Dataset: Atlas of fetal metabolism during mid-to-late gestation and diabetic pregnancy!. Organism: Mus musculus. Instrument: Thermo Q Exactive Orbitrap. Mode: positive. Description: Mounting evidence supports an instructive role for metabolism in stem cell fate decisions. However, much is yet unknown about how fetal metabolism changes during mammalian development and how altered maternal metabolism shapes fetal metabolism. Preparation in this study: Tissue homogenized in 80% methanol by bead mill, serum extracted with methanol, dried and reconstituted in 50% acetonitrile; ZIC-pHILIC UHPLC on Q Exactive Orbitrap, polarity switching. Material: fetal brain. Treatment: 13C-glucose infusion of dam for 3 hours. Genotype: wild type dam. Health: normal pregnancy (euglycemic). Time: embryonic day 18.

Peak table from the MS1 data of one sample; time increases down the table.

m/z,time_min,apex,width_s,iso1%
220.108,3.39,1.2e5,45,-
221.115,3.39,7.1e4,45,-
217.081,3.39,6.5e4,48,22
257.112,3.39,3.8e4,38,-
150.112,3.39,3.1e4,48,-
98.023,3.39,3.0e4,45,-
223.096,3.39,2.3e4,163,-
81.045,3.39,2.1e4,208,-
269.100,3.39,2.0e4,38,-
193.001,3.39,1.6e4,64,-
220.181,3.39,1.6e4,67,-
238.179,3.39,1.5e4,74,-
461.209,3.44,1.4e5,35,21
281.294,3.44,4.4e4,48,-
220.093,3.44,4.1e4,29,-
220.099,3.44,3.1e4,26,-
165.086,3.44,2.1e4,38,-
245.117,3.44,2.0e4,38,-
346.072,3.44,1.8e4,22,-
191.102,3.44,1.7e4,32,-
242.086,3.44,1.1e4,16,-
220.080,3.49,9.9e4,38,-
246.113,3.49,8.7e4,45,-
220.151,3.49,6.2e4,26,-
212.105,3.49,6.0e4,13,-
220.027,3.49,4.6e4,35,-
220.103,3.49,4.3e4,48,-
220.139,3.49,3.5e4,19,-
130.050,3.49,1.3e4,22,-
243.137,3.49,1.1e4,26,-
184.096,3.55,1.2e5,48,-
479.190,3.55,7.5e4,38,18
245.095,3.55,4.9e4,45,-
220.096,3.55,4.8e4,32,-
212.075,3.55,4.1e4,35,-
390.222,3.55,3.6e4,51,-
135.075,3.55,2.1e4,29,-
311.126,3.55,2.0e4,51,-
204.030,3.55,1.5e4,13,-
469.194,3.55,1.5e4,16,-
